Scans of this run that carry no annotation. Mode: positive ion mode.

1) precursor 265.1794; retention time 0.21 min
strong (>30%): 108.962 126.973 144.984 154.967 162.994 164.992 182.963 190.989 200.973 218.985
medium (5-30%): 84.081 86.097 98.979 109.963 110.960 116.990 122.071 127.972 128.971 134.998 138.973 140.972 145.985 146.982 156.966 163.995 172.978 174.977 181.006 184.961 191.991 192.986 202.972 212.129 219.984 220.982

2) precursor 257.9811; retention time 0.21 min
strong (>30%): 84.960
medium (5-30%): 96.928 102.970 112.922 114.956 124.939 130.932 140.917 142.951 158.928 176.938 194.947
weak (<5%): 178.970 198.942

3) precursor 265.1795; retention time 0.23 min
strong (>30%): 98.976 122.071
medium (5-30%): 81.044 84.081 84.959 86.096 98.095 99.979 108.962 109.964 110.959 110.976 116.988 126.973 134.998 138.972 144.049 144.985 154.969 156.966 162.994 163.993 164.992 168.102 172.979 182.964 190.989 192.989 194.119 200.972 212.127 218.983 230.141
weak (<5%): 140.973 145.982 191.991

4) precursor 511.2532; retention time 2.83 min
strong (>30%): 187.109
medium (5-30%): 70.065 86.096 90.056 114.066 136.075 181.101 188.112 197.166 209.092 213.121 244.136 298.139 337.109 355.170 422.733 458.406 484.208 498.182 508.235 509.170 511.247

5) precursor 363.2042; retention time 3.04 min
strong (>30%): 363.199
medium (5-30%): 120.080
weak (<5%): 72.082 84.082 91.052 188.889

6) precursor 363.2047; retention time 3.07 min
strong (>30%): 363.200
medium (5-30%): 70.064 84.082 86.096 130.066 172.117 219.064 225.103 335.207

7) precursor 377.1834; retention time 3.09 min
strong (>30%): 319.174 377.178
medium (5-30%): 70.064 252.142 315.170 320.175
weak (<5%): 84.078 86.096 109.102 130.998 186.091 194.093 197.060 210.130 222.131 224.140 288.934 340.088

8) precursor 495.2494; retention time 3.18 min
strong (>30%): 74.061 86.096 98.062 120.079 125.066 130.090 133.064 186.091 229.158 248.096 315.875 323.202 325.053 437.237 438.244

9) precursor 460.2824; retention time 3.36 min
strong (>30%): 407.228
medium (5-30%): 72.082 103.072 148.107 180.106 207.130 227.101 297.151 302.888 314.113 336.117 357.389

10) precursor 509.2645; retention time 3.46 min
strong (>30%): 509.258
medium (5-30%): 451.253 452.257
weak (<5%): 70.065 120.083 149.066 300.039 311.001 346.707 359.119 363.208 393.973 407.224 453.251 468.187 490.244

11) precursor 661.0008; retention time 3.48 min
strong (>30%): 657.368 658.371
medium (5-30%): 659.375
weak (<5%): 521.165 544.090 659.293

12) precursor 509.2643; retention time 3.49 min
strong (>30%): 509.258
medium (5-30%): 84.080 394.872 451.254 452.251
weak (<5%): 86.096 189.057 230.059 244.144 317.126

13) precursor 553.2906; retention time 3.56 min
strong (>30%): 553.284
medium (5-30%): 495.277
weak (<5%): 96.054 209.098 231.117 492.977 496.280 497.285

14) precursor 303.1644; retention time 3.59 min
strong (>30%): 83.088 180.101 233.074
medium (5-30%): 145.021 189.043 202.957 206.094 209.063 215.087 251.084 252.945 301.108

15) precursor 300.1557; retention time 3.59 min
strong (>30%): 300.152
medium (5-30%): 100.992 139.051 145.019 161.065 163.028 174.073 189.044 190.086 203.064 207.054 233.070 251.081 265.092 277.096 278.139
weak (<5%): 84.960 132.078 148.054 155.065 159.039 183.081 188.923 196.090 198.091 215.058 218.099 234.085 239.083 244.062 247.085 295.105

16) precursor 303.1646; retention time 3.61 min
strong (>30%): 180.102
medium (5-30%): 79.054 150.102 189.048 234.066 301.157

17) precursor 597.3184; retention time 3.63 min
strong (>30%): 597.310
medium (5-30%): 539.305
weak (<5%): 59.050 84.960 180.105 364.153 414.266 416.885 479.813 511.096 518.403 537.195 540.308 543.327

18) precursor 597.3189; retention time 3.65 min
strong (>30%): 539.304
medium (5-30%): 170.095 180.095 234.073 259.095 377.018 413.235 450.546 455.436 517.128 541.308 572.832

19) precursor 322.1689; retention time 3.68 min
strong (>30%): 322.165
medium (5-30%): 108.080 161.064 166.087 168.099 179.107 180.103 196.083 205.091 207.051 212.097 233.070 265.103 277.095 278.138 300.151
weak (<5%): 163.026 189.040 211.041 219.032 245.176

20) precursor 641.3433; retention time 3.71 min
strong (>30%): 641.336
weak (<5%): 180.095 331.091 363.166 373.704 418.215 434.364 560.340 583.335 584.343 602.014 622.027

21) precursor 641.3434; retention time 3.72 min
strong (>30%): 641.336
weak (<5%): 201.129 202.099 270.183 322.173 435.142 552.242 583.326 602.015

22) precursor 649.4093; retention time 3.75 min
strong (>30%): 89.060 103.076 133.087 147.101 177.114
medium (5-30%): 87.044 90.064 117.094 131.073 134.090 135.102 178.120 180.105 221.137 395.210 485.329 536.985
weak (<5%): 572.022

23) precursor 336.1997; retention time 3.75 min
strong (>30%): 89.061 103.075 164.071
medium (5-30%): 59.050 130.066 133.086 134.091 147.098 177.111 180.101 182.081 191.126 226.899

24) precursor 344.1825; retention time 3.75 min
strong (>30%): 326.095 344.178
medium (5-30%): 103.075 121.013 133.087 147.099 159.088 161.066 184.038 207.058 218.104 233.071 250.940 251.079 256.123 277.093 278.141 291.125 298.065 300.920 314.096 315.104 316.090 317.093 321.118 322.166 322.668 327.099 327.168 328.095

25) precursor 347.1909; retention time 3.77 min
strong (>30%): 347.189
medium (5-30%): 137.094 181.103 188.917 248.873 251.077 283.920 316.099 327.172 344.678 345.120 345.180

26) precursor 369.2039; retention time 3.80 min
strong (>30%): 369.199
medium (5-30%): 366.695
weak (<5%): 58.960 59.049 103.076 126.091 137.060 147.100 166.090 191.068 238.891 251.929 327.114 328.120 355.113 366.187 367.194 367.686

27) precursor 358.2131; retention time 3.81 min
strong (>30%): 89.060 103.075 133.086 177.112
medium (5-30%): 87.042 117.096 136.062 147.101 191.127 204.062 220.068 221.138 254.152 256.018 257.131 273.754 275.137 283.065 286.181 313.138

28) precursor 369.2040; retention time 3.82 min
strong (>30%): 369.199
medium (5-30%): 366.690
weak (<5%): 89.062 103.076 207.057 263.123 275.927 329.047 341.124 366.188 367.192 367.689

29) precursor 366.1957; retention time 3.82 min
strong (>30%): 366.191
medium (5-30%): 103.071 180.104 218.064 250.935 277.094 279.898 299.028 321.132 346.994
weak (<5%): 134.089 218.094 347.058

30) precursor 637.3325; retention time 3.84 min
strong (>30%): 343.164 344.173 637.324
medium (5-30%): 345.179 469.257 470.266 512.241
weak (<5%): 90.978 120.083 166.082 181.108 245.127 257.148 346.181 396.230 451.960 459.192 468.249 471.263 508.110 513.240 617.258 635.255

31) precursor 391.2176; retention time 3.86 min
strong (>30%): 313.108 355.118 391.213
medium (5-30%): 271.097 281.082 314.113 356.118 388.705
weak (<5%): 59.048 64.977 103.075 147.100 177.114 239.072 240.112 253.085 263.070 272.099 274.115 277.092 282.090 284.098 285.115 298.087 301.110 301.147 315.106 323.092 337.101 357.120 366.695 367.160 388.202 389.207 389.710

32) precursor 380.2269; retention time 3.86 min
strong (>30%): 89.060 103.075
medium (5-30%): 73.028 111.153 133.087 144.079 147.101 150.126 151.084 152.090 177.110 191.125 217.107 235.155 261.217 287.142 292.961 296.035

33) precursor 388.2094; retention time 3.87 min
strong (>30%): 313.108 355.116
medium (5-30%): 86.098 89.059 103.075 133.086 246.006 262.134 271.095 281.077 314.106 344.173 356.122 366.191

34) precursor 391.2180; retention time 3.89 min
strong (>30%): 313.109 355.116 391.214
medium (5-30%): 271.098 281.084 314.104 333.059 356.120 388.204 388.704
weak (<5%): 103.076 259.089 272.102 282.084 299.092 335.061 385.052 389.217

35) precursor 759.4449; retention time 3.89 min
strong (>30%): 759.434
weak (<5%): 140.067 325.109 333.054 355.040 484.994 640.910

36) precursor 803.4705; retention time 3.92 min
strong (>30%): 803.462
weak (<5%): 132.987 180.102 195.039 444.096 622.023 644.020 668.420 791.375

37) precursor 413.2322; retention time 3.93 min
strong (>30%): 351.219 410.720 411.220
medium (5-30%): 86.095 103.076 111.043 279.245 337.023 343.127 355.094 363.269 375.080 379.330

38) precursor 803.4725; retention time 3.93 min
strong (>30%): 803.462
weak (<5%): 116.074 327.160 740.088 782.480

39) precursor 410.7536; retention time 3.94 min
strong (>30%): 274.892 309.695 332.155 351.118 408.278 409.078 409.202

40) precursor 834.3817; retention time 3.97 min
strong (>30%): 180.103
medium (5-30%): 181.104 303.171 305.185 530.191 834.381
weak (<5%): 623.038

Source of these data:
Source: Homo sapiens
Instrument: maXis
Preparation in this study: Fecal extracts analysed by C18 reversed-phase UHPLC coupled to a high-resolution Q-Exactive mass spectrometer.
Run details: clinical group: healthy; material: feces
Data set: IBD Severity Part 2 Human Samples
